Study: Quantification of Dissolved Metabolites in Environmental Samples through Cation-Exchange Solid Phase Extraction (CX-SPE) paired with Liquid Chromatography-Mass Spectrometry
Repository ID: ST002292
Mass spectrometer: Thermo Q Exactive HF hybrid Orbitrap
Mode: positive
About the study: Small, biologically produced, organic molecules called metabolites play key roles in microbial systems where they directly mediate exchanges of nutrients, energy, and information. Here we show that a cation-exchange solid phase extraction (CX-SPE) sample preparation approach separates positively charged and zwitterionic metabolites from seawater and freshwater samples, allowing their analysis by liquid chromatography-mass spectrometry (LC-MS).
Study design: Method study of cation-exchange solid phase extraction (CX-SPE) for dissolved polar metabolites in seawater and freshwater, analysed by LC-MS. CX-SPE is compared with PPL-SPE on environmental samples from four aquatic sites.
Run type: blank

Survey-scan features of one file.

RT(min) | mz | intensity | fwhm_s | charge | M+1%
8.71 | 175.098 | 3.9e5 | 11 | - | -
8.71 | 89.071 | 3.8e5 | 4 | - | -
8.71 | 99.056 | 3.6e5 | 4 | - | -
8.71 | 128.082 | 3.6e5 | 4 | - | -
8.71 | 412.390 | 3.6e5 | 4 | - | -
8.71 | 167.093 | 3.6e5 | 4 | - | -
8.71 | 148.087 | 3.5e5 | 4 | - | -
8.71 | 139.087 | 3.5e5 | 4 | - | -
8.71 | 166.098 | 3.4e5 | 4 | - | -
8.71 | 131.082 | 3.2e5 | 4 | - | -
8.71 | 441.271 | 3.1e5 | 4 | 1 | 26
8.71 | 143.118 | 2.9e5 | 5 | - | -
8.71 | 117.066 | 2.9e5 | 4 | - | -
8.71 | 84.056 | 2.9e5 | 4 | - | -
8.71 | 114.066 | 2.8e5 | 4 | - | -
8.71 | 86.061 | 2.8e5 | 68 | - | -
8.71 | 195.123 | 2.8e5 | 4 | - | -
8.71 | 152.082 | 2.7e5 | 4 | - | -
8.71 | 207.124 | 2.6e5 | 9 | - | -
8.71 | 108.056 | 2.5e5 | 4 | - | -
8.71 | 139.123 | 2.5e5 | 4 | - | -
8.71 | 184.108 | 2.4e5 | 9 | - | -
8.71 | 216.124 | 2.4e5 | 4 | - | -
8.71 | 365.207 | 2.3e5 | 4 | - | -
8.71 | 138.066 | 2.3e5 | 4 | - | -
8.71 | 123.092 | 2.3e5 | 4 | - | -
8.71 | 100.051 | 2.2e5 | 7 | - | -
8.71 | 70.066 | 2.2e5 | 4 | - | -
8.71 | 141.113 | 2.2e5 | 8 | - | -
8.71 | 232.119 | 2.2e5 | 4 | - | -
8.71 | 176.093 | 2.2e5 | 8 | - | -
8.71 | 189.113 | 2.2e5 | 6 | - | -
8.71 | 134.071 | 1.8e5 | 5 | - | -
8.71 | 153.102 | 1.8e5 | 6 | - | -
8.71 | 96.056 | 1.6e5 | 4 | - | -
8.71 | 143.082 | 1.6e5 | 4 | - | -
8.71 | 157.097 | 1.6e5 | 4 | - | -
8.71 | 246.135 | 1.5e5 | 4 | - | -
8.71 | 153.077 | 1.4e5 | 4 | - | -
8.71 | 162.103 | 1.4e5 | 4 | - | -
